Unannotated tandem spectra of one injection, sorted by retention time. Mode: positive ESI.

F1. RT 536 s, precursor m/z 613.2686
181.026:7 189.031:5 227.047:5 245.094:9 283.110:13 313.120:100 369.183:30 501.144:8 557.206:85 613.269:39

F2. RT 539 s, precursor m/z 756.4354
181.026:5 245.094:4 283.110:7 313.120:19 369.182:57 557.206:45 613.269:100 669.332:60

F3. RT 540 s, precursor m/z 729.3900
184.014:4 546.197:4 548.379:5 565.095:11 600.361:6 614.284:15 626.333:11 628.777:6 633.492:6 642.389:8 644.292:47 647.134:40 647.949:9 669.357:42 670.297:100 671.519:43 680.242:8 711.511:17

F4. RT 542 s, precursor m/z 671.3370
181.026:17 182.030:6 245.094:5 246.098:4 283.110:6 284.113:7 313.120:16 314.123:17 315.126:9 369.183:38 370.186:59 371.189:42 557.206:5 558.209:28 559.213:46 614.272:40 615.275:100 671.337:54

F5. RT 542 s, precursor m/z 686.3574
104.107:13 128.954:100 164.921:16 184.073:22 197.241:11 353.081:10 449.113:10 546.794:11 574.683:12

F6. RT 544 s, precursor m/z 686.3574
429.264:17 431.188:17 541.151:15 546.377:26 601.198:37 602.151:25 604.417:42 605.323:47 608.537:16 610.736:17 625.323:35 627.384:44 628.453:39 629.424:15 642.411:23 649.765:14 668.488:31 669.508:100

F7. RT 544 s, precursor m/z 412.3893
92.895:16 128.953:79 189.107:21 244.931:35 271.858:18 288.262:16 295.192:25 301.142:100 333.344:21 344.859:17 352.319:29

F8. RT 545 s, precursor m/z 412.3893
175.098:8 229.273:8 301.106:13 311.326:12 325.162:21 326.993:35 329.365:12 330.929:9 335.311:8 352.239:46 353.168:41 354.347:20 355.207:11 366.328:19 370.260:10 371.291:15 394.243:64 395.294:100

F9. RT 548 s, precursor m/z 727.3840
314.260:4 525.509:6 527.398:6 539.321:6 546.447:49 548.387:5 551.410:5 561.723:4 623.268:22 624.278:100 641.805:11 645.311:13 655.546:4 666.976:5 668.203:9 669.443:80 676.295:5 709.684:10

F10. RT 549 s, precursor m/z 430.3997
283.273:9 311.344:53 312.376:12 313.260:9 319.071:12 320.885:22 325.173:10 340.333:9 342.084:33 343.239:10 358.999:11 360.167:8 361.031:11 371.304:9 372.384:10 403.340:9 412.336:27 413.350:100

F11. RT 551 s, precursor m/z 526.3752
184.031:23 185.033:9 186.030:5 506.403:5 507.380:33 508.344:100

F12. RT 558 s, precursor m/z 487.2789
146.941:21 341.267:26 363.251:5 431.261:1 443.252:9 469.419:2 487.285:100

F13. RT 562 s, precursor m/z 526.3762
184.056:14 185.039:6 186.042:5 465.241:20 506.450:4 508.381:100

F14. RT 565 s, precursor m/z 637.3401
165.031:15 241.062:8 297.125:12 337.023:3 353.187:100 393.086:8 525.161:11 525.225:21 581.213:22 581.288:85 637.343:97

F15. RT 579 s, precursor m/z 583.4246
215.119:94 219.204:23 482.937:16 496.436:17 498.303:15 499.219:16 501.208:29 506.834:15 509.379:23 520.377:24 523.205:28 524.523:24 525.368:57 527.269:48 547.335:18 548.398:25 565.399:100 566.402:15

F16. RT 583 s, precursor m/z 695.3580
164.949:45 250.959:33 299.337:78 324.989:48 405.119:38 410.369:41 453.518:88 578.683:45 610.354:100 613.148:82 614.338:40 636.276:55 637.284:58 638.153:57 651.579:74 663.555:64 677.430:77 686.572:41

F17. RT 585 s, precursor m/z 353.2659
109.122:12 137.048:11 148.997:11 184.196:13 209.225:11 221.256:13 237.226:9 261.277:10 265.243:13 268.882:11 271.120:31 272.043:11 279.254:21 281.328:15 293.131:11 309.289:13 325.247:9 335.385:100

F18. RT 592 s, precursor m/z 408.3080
94.026:14 136.074:6 137.019:6 150.089:10 164.104:11 178.120:17 192.136:11 206.152:13 221.175:13 248.162:51 249.166:37 250.178:100 266.173:90 267.176:85 268.178:18 334.270:24 390.298:10 408.303:19

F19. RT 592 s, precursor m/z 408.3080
220.251:18 221.212:89 222.188:19 248.183:10 249.207:31 250.185:100 266.189:79 267.178:11 294.208:5 334.329:13 362.327:66 390.360:4 406.334:15

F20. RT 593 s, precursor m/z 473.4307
131.013:12 149.027:8 155.026:29 163.075:18 173.068:52 181.096:6 191.072:13 198.152:13 208.059:6 209.090:23 226.084:19 227.117:6 228.120:29 242.942:7 244.054:100 286.249:24 314.201:7 417.275:6

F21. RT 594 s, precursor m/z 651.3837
353.218:10 475.396:6 539.298:5 565.938:7 566.646:9 568.806:9 569.709:5 591.258:4 592.305:4 594.593:10 595.324:100 607.447:4 633.265:14 634.415:6 636.583:9

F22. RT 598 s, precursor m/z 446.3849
297.305:10 312.303:16 326.107:10 330.260:12 359.214:11 360.906:43 361.921:10 364.086:20 364.877:13 386.218:100 387.072:32 403.171:14 411.126:14 418.483:13 428.247:54 429.213:74 430.036:54 437.815:12

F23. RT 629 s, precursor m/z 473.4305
163.069:19 173.058:37 175.155:15 181.098:10 193.201:11 198.101:30 209.187:14 226.139:16 227.166:21 228.109:92 243.225:10 244.119:100 271.127:11 286.182:89 314.243:27 315.204:18 340.337:11 417.161:24

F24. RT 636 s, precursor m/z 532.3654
315.029:6 369.100:16 371.234:11 392.960:6 446.936:35 450.104:12 450.902:28 472.047:20 473.119:21 474.312:9 475.132:9 488.003:9 489.044:10 497.265:8 505.702:7 513.849:7 514.504:54 515.389:100

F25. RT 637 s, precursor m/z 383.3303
81.114:5 107.110:5 157.077:11 163.160:5 211.111:6 247.260:15 269.227:5 285.298:7 298.847:7 301.224:13 309.331:6 323.227:31 324.270:13 325.144:4 327.291:6 341.371:6 355.719:9 365.353:100

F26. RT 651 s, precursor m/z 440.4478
185.185:12 308.076:7 309.164:7 321.134:9 353.170:13 354.226:8 358.170:34 359.095:18 380.187:26 381.081:16 382.106:33 383.303:11 384.237:10 398.335:11 399.372:15 404.345:25 422.276:100 423.283:90

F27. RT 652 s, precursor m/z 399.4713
124.159:8 143.010:9 187.787:8 193.146:8 199.073:66 213.055:70 214.058:9 238.262:8 257.838:7 291.299:8 296.296:38 299.158:12 310.312:9 311.295:100 353.323:19 376.454:11 381.317:18 395.174:7

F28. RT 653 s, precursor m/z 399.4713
199.029:19 255.159:4 273.223:4 296.265:10 299.131:100 300.131:7 311.286:58 340.376:3 341.196:4 353.322:8 358.420:67 376.368:11 381.318:35 382.333:3

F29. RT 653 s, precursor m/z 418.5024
98.975:3 376.456:100 377.460:24

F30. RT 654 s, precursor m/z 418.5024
358.409:100 359.387:16 376.302:16 377.415:3

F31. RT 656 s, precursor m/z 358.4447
147.158:16 231.264:11 232.130:8 242.262:21 248.264:7 273.161:13 276.270:10 285.091:14 297.142:27 298.077:15 300.167:12 308.251:8 316.232:7 323.262:10 331.358:14 340.310:100 341.217:88 353.330:10

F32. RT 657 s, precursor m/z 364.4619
137.018:16 192.225:21 216.106:14 234.146:18 275.127:18 277.176:34 280.112:12 282.827:21 290.291:68 304.150:14 306.108:16 307.135:17 308.228:18 318.184:39 336.283:25 346.220:81 347.262:100 355.436:29

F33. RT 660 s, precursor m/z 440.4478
177.208:13 305.184:10 323.122:9 353.224:24 354.232:10 355.007:29 355.952:12 358.182:38 359.123:36 380.461:50 381.352:32 383.318:12 384.257:19 395.267:23 398.338:19 422.388:48 423.341:100 424.367:13

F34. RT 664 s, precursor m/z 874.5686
569.282:12 575.627:41 577.460:39 601.493:47 656.416:15 789.397:100 790.462:17 792.375:65 793.297:74 814.557:37 815.519:34 816.532:31 817.401:16 831.129:21 837.834:14 839.554:14 856.582:30 857.642:49

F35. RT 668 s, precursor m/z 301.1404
169.112:6 171.070:16 176.025:7 199.251:6 227.034:8 228.219:7 231.223:8 242.185:14 243.265:7 243.877:15 245.133:8 255.207:22 260.084:6 270.763:8 273.275:13 283.223:100 284.114:11 287.030:8

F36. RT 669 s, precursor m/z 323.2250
151.096:9 175.133:6 191.095:8 201.093:6 209.143:7 232.844:8 236.254:12 238.060:10 241.078:15 261.207:7 263.054:21 265.009:25 269.237:8 288.248:7 291.322:11 295.327:9 305.279:100 306.205:13

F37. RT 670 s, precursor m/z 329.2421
181.158:10 244.126:19 245.030:20 247.207:20 251.070:31 252.053:10 253.179:18 255.276:21 256.243:9 268.264:41 269.293:35 270.165:13 271.208:29 287.322:12 291.275:11 293.302:11 311.270:100 312.178:20

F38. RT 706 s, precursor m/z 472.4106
325.323:49 330.222:20 386.933:67 387.952:63 390.036:24 391.046:24 398.288:22 411.388:19 412.204:41 413.222:39 414.270:86 415.275:46 417.301:75 428.103:33 431.215:16 437.245:18 454.241:82 455.321:100

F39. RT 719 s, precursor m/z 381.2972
173.076:11 207.249:6 210.126:5 223.029:5 237.202:8 269.340:10 296.210:17 297.100:24 299.054:14 305.256:6 321.048:19 323.139:19 331.065:5 335.200:7 337.178:9 339.970:11 363.270:100 364.307:18

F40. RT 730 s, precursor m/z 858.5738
472.971:5 715.493:5 770.783:4 771.463:4 773.094:26 773.916:9 776.242:12 777.207:10 778.658:4 798.736:11 799.495:6 800.557:12 802.470:5 814.402:6 815.039:7 832.507:5 840.732:19 858.578:100

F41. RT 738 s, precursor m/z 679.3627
381.274:7 385.160:7 408.394:23 409.208:12 507.138:8 533.467:29 553.040:8 554.528:24 577.834:52 593.277:7 594.413:14 597.163:5 601.306:12 603.600:22 619.602:82 643.746:14 647.473:14 662.521:100

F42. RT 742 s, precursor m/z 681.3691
383.187:11 538.084:12 561.180:39 596.184:52 597.003:24 599.202:62 600.001:24 620.359:15 621.449:51 622.247:100 623.250:63 636.904:13 637.966:13 645.530:19 662.878:24 663.559:29 664.409:19 673.034:28

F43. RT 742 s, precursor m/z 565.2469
104.107:100 105.110:6 184.073:23 215.143:7 223.051:11 271.206:8 279.114:10 335.178:3 453.123:8 509.185:14 565.248:8

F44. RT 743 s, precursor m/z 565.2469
215.195:6 271.278:13 279.162:5 335.144:24 453.112:7 509.169:100 547.600:3

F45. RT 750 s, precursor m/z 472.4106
177.069:16 285.164:16 369.139:16 370.959:16 386.999:75 388.042:42 390.840:48 399.100:17 408.904:21 411.980:45 413.002:30 414.164:55 415.182:38 417.284:97 436.187:20 454.406:100 455.293:91 463.923:27

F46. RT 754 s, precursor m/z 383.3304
157.104:12 159.130:10 163.156:12 175.168:7 201.169:7 239.203:10 247.185:22 253.275:11 257.245:12 267.278:11 271.254:9 323.251:13 324.227:8 325.159:11 339.080:6 341.220:6 365.246:100 366.263:17

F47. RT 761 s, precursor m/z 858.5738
522.167:21 598.464:44 602.406:25 713.569:21 719.804:21 720.589:100 772.506:39 773.227:95 774.226:24 776.270:72 777.393:34 798.421:61 799.445:27 814.272:19 815.009:35 816.798:33 840.073:33 840.763:45

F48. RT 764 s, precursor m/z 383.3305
81.085:6 123.103:6 146.916:6 157.115:16 163.113:7 225.085:6 247.160:15 255.214:7 257.110:6 271.199:6 275.279:6 298.842:8 323.140:19 324.263:5 325.138:7 355.367:5 365.255:100 366.323:9

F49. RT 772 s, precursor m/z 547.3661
280.266:8 371.314:10 417.052:10 429.017:10 430.895:10 432.750:9 462.043:20 463.101:30 486.359:8 487.064:35 488.421:27 489.332:22 503.175:14 511.446:11 528.606:73 529.579:100 530.480:49 538.604:9

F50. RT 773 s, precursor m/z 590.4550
184.092:7 426.343:7 458.344:5 487.208:8 502.523:7 503.363:4 504.991:46 506.059:15 509.042:18 530.244:11 531.322:13 532.285:17 533.334:12 534.343:5 554.682:16 572.339:49 573.531:100 582.235:15

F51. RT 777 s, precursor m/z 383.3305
145.079:5 157.057:14 159.189:6 163.130:9 183.163:4 217.196:5 247.256:10 271.262:9 285.220:6 300.988:6 323.361:16 324.295:4 325.296:10 341.336:5 355.333:8 365.273:86 366.297:12 383.333:100

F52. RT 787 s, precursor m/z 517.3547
181.190:12 223.051:11 332.117:9 355.372:10 357.017:20 429.717:12 431.839:36 432.951:59 434.999:51 435.974:27 443.155:10 457.099:20 459.068:42 473.223:11 481.444:14 498.513:10 499.507:100 500.298:18

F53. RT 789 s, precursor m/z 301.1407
121.057:24 161.200:29 173.102:11 181.140:11 217.010:18 219.004:52 226.881:15 238.001:19 240.266:19 241.062:40 245.107:34 255.221:12 259.030:44 272.242:11 273.143:24 282.255:11 283.271:100 284.186:28

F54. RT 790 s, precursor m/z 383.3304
107.128:6 147.195:6 157.131:7 163.213:7 165.184:7 175.191:5 239.158:7 253.199:10 297.799:6 301.185:5 320.305:5 323.177:8 324.326:8 325.257:8 337.345:5 365.316:76 366.264:9 383.333:100

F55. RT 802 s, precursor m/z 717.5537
183.966:44 463.305:100 465.335:7 554.428:7 555.612:44 581.016:6 632.508:20 633.287:25 634.563:8 635.177:31 636.133:8 657.235:15 658.532:24 659.558:40 673.692:6 685.735:8 699.481:86 700.476:20

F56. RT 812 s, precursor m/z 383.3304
81.098:5 123.154:5 137.106:5 157.081:8 163.150:9 171.138:8 173.153:7 175.110:7 253.253:7 257.324:6 285.294:7 299.045:7 301.257:8 303.304:6 309.328:5 327.366:5 365.333:100 366.309:6

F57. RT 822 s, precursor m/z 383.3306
107.100:5 131.018:5 135.095:5 145.073:7 157.161:7 163.098:9 175.116:5 211.182:5 213.220:5 247.212:18 271.157:9 285.304:5 297.848:6 301.180:6 325.184:10 327.233:10 365.295:100 366.339:9

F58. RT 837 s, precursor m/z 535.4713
121.120:21 123.113:13 125.096:4 135.153:17 137.096:8 149.167:9 151.088:5 191.202:23 209.180:100 253.224:62 451.115:4 453.086:5 461.518:15 475.031:5 476.050:5 477.258:7 517.571:10 519.238:6

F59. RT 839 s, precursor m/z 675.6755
125.000:3 184.073:100 185.077:28 186.078:12 303.306:4 321.317:6 338.342:10

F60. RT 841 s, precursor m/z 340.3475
270.232:3 303.337:3 304.338:6 305.308:53 322.272:13 323.300:100

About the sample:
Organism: Homo sapiens
Instrument: LTQ Velos ETD
Material: blood plasma
Method: LC-MS/MS lipidomics positive mode
Clinical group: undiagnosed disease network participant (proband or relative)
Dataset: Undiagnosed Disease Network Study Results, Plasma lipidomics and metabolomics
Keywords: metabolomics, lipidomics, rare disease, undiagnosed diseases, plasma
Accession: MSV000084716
